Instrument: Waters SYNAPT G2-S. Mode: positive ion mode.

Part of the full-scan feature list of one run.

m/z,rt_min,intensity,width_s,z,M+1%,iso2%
162.092,1.92,1.0e3,34,-,-,-
326.087,1.98,1.7e3,20,-,-,-
183.065,2.04,1.8e3,41,-,-,-
226.071,2.04,1.7e3,37,-,-,-
230.117,2.04,1.6e3,37,-,-,-
283.078,2.04,1.6e3,29,-,-,-
236.128,2.04,1.4e3,29,-,-,-
417.135,2.04,1.4e3,25,-,-,-
195.076,2.04,1.3e3,45,-,-,-
120.045,2.12,1.7e3,29,-,-,-
202.086,2.12,1.7e3,41,-,-,-
208.134,2.12,1.6e3,25,-,-,-
441.172,2.12,1.5e3,41,-,-,-
123.081,2.12,1.4e3,17,-,-,-
280.117,2.12,1.4e3,20,-,-,-
413.104,2.12,1.3e3,34,-,-,-
410.110,2.12,1.1e3,32,-,-,-
282.133,2.12,1.0e3,29,-,-,-
246.112,2.18,1.8e3,25,-,-,-
145.065,2.18,1.6e3,32,-,-,-
181.086,2.18,1.6e3,44,-,-,-
103.055,2.18,1.6e3,20,-,-,-
121.065,2.18,1.4e3,74,-,-,-
265.069,2.18,1.3e3,32,-,-,-
343.137,2.18,1.2e3,29,-,-,-
357.116,2.18,1.2e3,61,-,-,-
233.080,2.18,1.1e3,37,-,-,-
248.128,2.18,8.9e2,20,-,-,-
249.074,2.26,1.8e3,52,-,-,-
161.096,2.26,1.8e3,29,-,-,-
151.113,2.26,1.7e3,25,-,-,-
247.096,2.26,1.5e3,42,-,-,-
193.122,2.26,1.4e3,74,-,-,-
369.116,2.26,1.3e3,49,-,-,-
253.105,2.26,1.3e3,32,-,-,-
276.124,2.26,1.3e3,29,-,-,-
407.130,2.26,1.3e3,25,-,-,-
295.118,2.26,1.2e3,42,-,-,-
121.102,2.26,1.1e3,57,-,-,-
257.096,2.32,1.8e3,29,-,-,-
290.103,2.40,1.8e3,25,-,-,-
251.090,2.46,1.5e3,49,-,-,-
189.092,2.46,1.4e3,29,-,-,-
131.086,2.46,1.3e3,62,-,-,-
182.059,2.46,9.7e2,57,-,-,-
351.142,2.46,9.4e2,15,-,-,-
195.101,2.46,7.7e2,32,-,-,-
305.098,2.52,1.4e3,25,-,-,-
469.203,2.52,1.3e3,42,-,-,-
109.102,2.52,9.3e2,81,-,-,-
245.079,2.52,9.1e2,45,-,-,-
275.090,2.52,8.7e2,25,-,-,-
233.117,2.52,8.1e2,85,-,-,-
317.215,2.52,5.3e2,33,-,-,-
463.120,2.60,1.8e3,29,-,-,-
135.117,2.60,1.6e3,32,-,-,-
277.105,2.60,1.3e3,32,-,-,-
291.120,2.60,1.3e3,17,-,-,-
177.092,2.60,1.0e3,52,-,-,-
147.117,2.60,8.6e2,89,-,-,-
173.132,2.60,8.5e2,42,-,-,-
304.116,2.60,7.8e2,25,-,-,-
328.122,2.60,6.1e2,25,-,-,-
264.123,2.60,5.8e2,21,-,-,-
107.086,2.66,1.8e3,41,-,-,-
453.172,2.66,6.2e2,45,-,-,-
133.065,2.80,1.7e3,69,-,-,-
163.112,2.80,1.0e3,48,-,-,-
161.133,2.80,8.3e2,49,-,-,-
159.081,2.80,8.0e2,42,-,-,-
233.154,2.80,6.1e2,65,-,-,-
215.108,2.80,5.4e2,53,-,-,-
203.069,2.88,9.2e2,53,-,-,-
175.076,2.88,6.7e2,73,-,-,-
191.144,2.88,4.8e2,28,-,-,-
183.117,2.94,1.7e3,12,-,-,-
153.068,2.94,9.8e2,28,-,-,-
157.102,2.94,8.7e2,37,-,-,-
159.117,2.94,8.6e2,78,-,-,-
229.083,2.94,6.8e2,37,-,-,-
274.106,2.99,1.2e3,37,-,-,-
291.125,2.99,7.9e2,17,-,-,-
233.116,2.99,7.6e2,37,-,-,-
111.081,2.99,6.6e2,20,-,-,-
252.125,2.99,5.2e2,48,-,-,-
359.132,3.07,8.6e2,28,-,-,-
343.137,3.07,7.1e2,40,-,-,-
414.269,3.07,6.7e2,56,-,-,-
187.126,3.07,6.0e2,121,-,-,-
248.092,3.07,6.0e2,17,-,-,-
207.112,3.07,5.1e2,89,-,-,-
465.171,3.07,3.3e2,61,-,-,-
316.154,3.13,1.6e3,20,-,-,-
469.169,3.13,1.4e3,20,-,-,-
253.141,3.13,1.3e3,23,-,-,-
217.123,3.13,8.4e2,28,-,-,-
257.080,3.13,7.8e2,16,-,-,-
307.155,3.13,6.5e2,23,-,-,-
293.172,3.13,5.8e2,23,-,-,-
219.174,3.13,4.7e2,20,-,-,-
